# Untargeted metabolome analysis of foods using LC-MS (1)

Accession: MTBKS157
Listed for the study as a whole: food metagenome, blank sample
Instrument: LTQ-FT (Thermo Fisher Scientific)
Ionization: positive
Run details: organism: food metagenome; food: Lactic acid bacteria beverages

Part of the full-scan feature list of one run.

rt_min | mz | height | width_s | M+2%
46.77 | 394.574 | 2.0e4 | 17 | -
46.77 | 1122.081 | 1.9e4 | 21 | -
46.77 | 1005.282 | 1.8e4 | 15 | -
46.80 | 647.315 | 2.5e4 | 20 | -
46.83 | 1057.548 | 2.7e4 | 18 | -
46.83 | 394.570 | 2.0e4 | 13 | -
46.88 | 1213.586 | 1.9e4 | 10 | -
46.91 | 801.891 | 5.6e4 | 15 | -
46.91 | 1054.546 | 3.3e4 | 33 | -
46.91 | 1043.665 | 2.9e4 | 12 | -
46.91 | 1055.296 | 1.8e4 | 24 | -
46.94 | 755.886 | 3.6e4 | 13 | -
46.94 | 889.475 | 2.9e4 | 28 | -
46.94 | 964.751 | 2.7e4 | 13 | -
46.94 | 1023.567 | 1.7e4 | 13 | -
46.94 | 889.724 | 1.5e4 | 21 | -
46.97 | 603.328 | 5.5e4 | 15 | -
46.99 | 1203.663 | 5.4e4 | 10 | -
46.99 | 919.171 | 4.4e4 | 8 | -
46.99 | 518.287 | 2.8e4 | 13 | -
46.99 | 1054.796 | 2.4e4 | 25 | -
46.99 | 607.317 | 2.1e4 | 10 | -
47.02 | 374.689 | 3.9e4 | 13 | -
47.02 | 841.122 | 2.4e4 | 186 | -
47.02 | 889.226 | 2.4e4 | 13 | -
47.05 | 690.502 | 5.6e4 | 18 | -
47.05 | 938.986 | 4.4e4 | 15 | -
47.05 | 789.144 | 4.2e4 | 18 | -
47.05 | 424.932 | 2.7e4 | 33 | -
47.05 | 964.501 | 2.5e4 | 20 | -
47.05 | 964.249 | 2.1e4 | 10 | -
47.05 | 502.190 | 2.0e4 | 13 | -
47.05 | 483.719 | 1.7e4 | 96 | -
47.07 | 613.784 | 5.5e4 | 20 | -
47.07 | 552.408 | 3.6e4 | 29 | -
47.07 | 359.735 | 1.5e4 | 70 | -
47.10 | 750.201 | 5.4e4 | 155 | -
47.10 | 483.070 | 3.0e4 | 104 | -
47.10 | 482.099 | 2.3e4 | 177 | -
47.10 | 517.343 | 2.3e4 | 175 | -
47.10 | 751.768 | 2.0e4 | 149 | -
47.10 | 837.206 | 1.5e4 | 20 | -
47.13 | 962.240 | 7.0e4 | 171 | -
47.13 | 562.949 | 7.0e4 | 175 | -
47.13 | 690.517 | 6.9e4 | 14 | -
47.13 | 964.820 | 6.9e4 | 173 | -
47.13 | 613.794 | 6.7e4 | 26 | -
47.13 | 517.715 | 6.6e4 | 177 | -
47.13 | 452.210 | 5.5e4 | 13 | -
47.13 | 614.737 | 5.4e4 | 177 | -
47.13 | 747.085 | 5.0e4 | 173 | -
47.13 | 748.640 | 4.6e4 | 102 | -
47.13 | 560.320 | 4.5e4 | 171 | -
47.13 | 612.644 | 4.4e4 | 175 | -
47.13 | 1380.987 | 3.6e4 | 14 | -
47.13 | 1322.685 | 3.6e4 | 15 | -
47.13 | 659.364 | 3.5e4 | 15 | -
47.13 | 1104.802 | 2.9e4 | 14 | -
47.13 | 1348.910 | 2.8e4 | 85 | -
47.13 | 615.789 | 2.7e4 | 177 | -
47.13 | 1353.989 | 2.6e4 | 84 | -
47.13 | 518.835 | 2.5e4 | 88 | -
47.13 | 446.886 | 2.5e4 | 13 | -
47.13 | 748.591 | 2.3e4 | 17 | -
47.13 | 748.792 | 2.2e4 | 15 | -
47.13 | 517.963 | 2.2e4 | 92 | -
47.13 | 519.709 | 2.1e4 | 175 | -
47.13 | 450.503 | 1.9e4 | 108 | -
47.13 | 561.631 | 1.9e4 | 94 | -
47.13 | 750.984 | 1.8e4 | 100 | -
47.13 | 539.597 | 1.6e4 | 102 | -
47.16 | 1300.537 | 6.0e4 | 13 | -
47.16 | 561.193 | 5.4e4 | 173 | -
47.16 | 959.674 | 5.3e4 | 171 | -
47.16 | 552.417 | 5.1e4 | 39 | -
47.16 | 967.414 | 5.0e4 | 98 | -
47.16 | 789.160 | 4.9e4 | 14 | -
47.16 | 673.218 | 4.7e4 | 175 | -
47.16 | 669.826 | 4.7e4 | 11 | -
47.16 | 563.832 | 4.7e4 | 181 | -
47.16 | 677.810 | 4.6e4 | 15 | -
47.16 | 1013.781 | 3.7e4 | 20 | -
47.16 | 520.712 | 3.1e4 | 183 | -
47.16 | 661.843 | 3.1e4 | 17 | -
47.16 | 674.480 | 2.8e4 | 146 | -
47.16 | 502.200 | 2.7e4 | 14 | -
47.16 | 966.116 | 2.6e4 | 82 | -
47.16 | 480.490 | 2.4e4 | 175 | -
47.16 | 920.681 | 2.4e4 | 14 | -
47.16 | 520.336 | 2.3e4 | 171 | -
47.16 | 1338.655 | 2.3e4 | 11 | -
47.16 | 368.282 | 2.1e4 | 14 | -
47.16 | 481.776 | 2.1e4 | 76 | -
47.16 | 562.510 | 1.7e4 | 61 | -
47.16 | 559.884 | 1.7e4 | 54 | -
47.16 | 813.388 | 1.6e4 | 8 | -
47.16 | 518.710 | 1.6e4 | 120 | -
47.16 | 518.337 | 1.6e4 | 94 | -
47.16 | 670.706 | 1.5e4 | 19 | -
47.19 | 843.093 | 6.1e4 | 173 | -
47.19 | 1014.785 | 5.6e4 | 24 | -
47.19 | 1120.605 | 5.2e4 | 82 | -
47.19 | 1124.107 | 4.7e4 | 82 | -
47.19 | 908.994 | 4.3e4 | 21 | -
47.19 | 1122.353 | 4.0e4 | 80 | -
47.19 | 1125.866 | 3.2e4 | 122 | -
47.19 | 1013.061 | 2.8e4 | 19 | -
47.19 | 1246.648 | 2.7e4 | 29 | -
47.19 | 1301.208 | 2.7e4 | 9 | -
47.19 | 520.461 | 2.4e4 | 173 | -
47.19 | 906.728 | 2.2e4 | 13 | -
47.19 | 1129.400 | 1.7e4 | 110 | -
47.19 | 518.960 | 1.6e4 | 128 | -
47.23 | 632.894 | 3.9e4 | 12 | -
47.23 | 1068.310 | 2.6e4 | 42 | -
47.23 | 1068.561 | 2.6e4 | 51 | -
47.23 | 899.437 | 2.4e4 | 17 | -
47.23 | 936.740 | 2.1e4 | 11 | -
47.23 | 1058.550 | 1.9e4 | 14 | -
47.23 | 920.528 | 1.8e4 | 13 | -
47.26 | 690.496 | 6.4e4 | 13 | -
47.26 | 1121.144 | 3.8e4 | 14 | -
47.26 | 940.531 | 2.6e4 | 12 | -
47.26 | 1137.544 | 1.7e4 | 10 | -
47.29 | 906.976 | 3.2e4 | 22 | -
47.29 | 1012.485 | 2.8e4 | 32 | -
47.29 | 1121.039 | 2.5e4 | 17 | -
47.32 | 907.992 | 6.4e4 | 22 | -
47.32 | 1124.649 | 2.7e4 | 19 | -
47.32 | 1124.750 | 2.4e4 | 15 | -
47.32 | 909.495 | 2.0e4 | 17 | -
47.32 | 1245.820 | 1.9e4 | 9 | -
47.36 | 1171.105 | 3.5e4 | 24 | -
47.36 | 1126.522 | 2.1e4 | 9 | -
47.36 | 1012.585 | 1.9e4 | 15 | -
47.39 | 1445.977 | 3.0e4 | 20 | -
47.39 | 1105.035 | 2.4e4 | 13 | -
47.39 | 1121.236 | 2.0e4 | 26 | -
47.39 | 1124.869 | 1.9e4 | 19 | -
47.39 | 1012.283 | 1.9e4 | 22 | -
47.39 | 391.284 | 1.7e4 | 292 | -
47.39 | 1445.834 | 1.5e4 | 11 | -
47.42 | 629.338 | 4.6e4 | 14 | -
47.42 | 1012.385 | 3.0e4 | 21 | -
47.42 | 902.019 | 2.3e4 | 11 | -
47.44 | 996.280 | 4.5e4 | 10 | -
47.44 | 1170.855 | 3.3e4 | 16 | -
47.44 | 1399.822 | 2.9e4 | 24 | -
47.44 | 1422.685 | 2.6e4 | 20 | -
47.44 | 853.424 | 2.5e4 | 20 | -
47.44 | 573.335 | 2.4e4 | 13 | -
47.44 | 1121.434 | 2.4e4 | 22 | -
47.44 | 1155.437 | 2.3e4 | 28 | -
47.44 | 1122.636 | 1.6e4 | 11 | -
47.44 | 1152.626 | 1.4e4 | 16 | -
47.47 | 1088.633 | 6.1e4 | 15 | -
47.47 | 1088.854 | 4.6e4 | 18 | -
47.47 | 1108.642 | 2.2e4 | 16 | -
47.47 | 1423.113 | 2.1e4 | 16 | -
47.47 | 996.377 | 2.1e4 | 16 | -
47.47 | 1104.736 | 1.9e4 | 20 | -
47.50 | 725.388 | 6.2e4 | 12 | -
47.50 | 1399.534 | 4.5e4 | 16 | -
47.50 | 683.820 | 3.8e4 | 11 | -
47.50 | 989.017 | 3.4e4 | 24 | -
47.50 | 1106.642 | 2.6e4 | 26 | -
47.50 | 979.972 | 2.3e4 | 20 | -
47.50 | 1446.116 | 2.3e4 | 22 | -
47.50 | 1118.312 | 2.0e4 | 20 | -
47.50 | 979.768 | 1.9e4 | 12 | -
47.50 | 1399.248 | 1.7e4 | 22 | -
47.53 | 690.479 | 5.4e4 | 9 | -
47.53 | 613.762 | 5.4e4 | 9 | -
47.53 | 767.750 | 5.2e4 | 15 | -
47.53 | 941.088 | 4.5e4 | 28 | -
47.53 | 1151.120 | 3.9e4 | 24 | -
47.53 | 990.372 | 3.7e4 | 13 | -
47.53 | 989.267 | 3.5e4 | 26 | -
47.53 | 1399.966 | 3.5e4 | 13 | -
47.53 | 1088.829 | 3.4e4 | 18 | -
47.53 | 1380.906 | 3.0e4 | 13 | -
47.53 | 979.873 | 2.7e4 | 22 | -
47.53 | 989.848 | 2.6e4 | 11 | -
47.53 | 1343.872 | 2.6e4 | 78 | -
47.53 | 1366.727 | 2.4e4 | 10 | -
47.53 | 920.624 | 2.3e4 | 11 | -
47.53 | 1224.831 | 1.8e4 | 11 | -
47.53 | 611.950 | 1.5e4 | 17 | -
47.56 | 949.440 | 7.3e4 | 9 | -
47.56 | 941.288 | 4.7e4 | 15 | -
47.56 | 1399.674 | 4.1e4 | 24 | -
47.56 | 1127.630 | 4.0e4 | 80 | -
47.56 | 1399.391 | 3.4e4 | 15 | -
47.56 | 1068.062 | 2.8e4 | 30 | -
47.56 | 1117.586 | 2.3e4 | 15 | -
47.56 | 1104.939 | 2.2e4 | 14 | -
47.56 | 1119.083 | 1.9e4 | 18 | -
47.56 | 1277.604 | 1.7e4 | 15 | -
47.59 | 1271.260 | 5.1e4 | 13 | -
47.59 | 940.686 | 4.9e4 | 22 | -
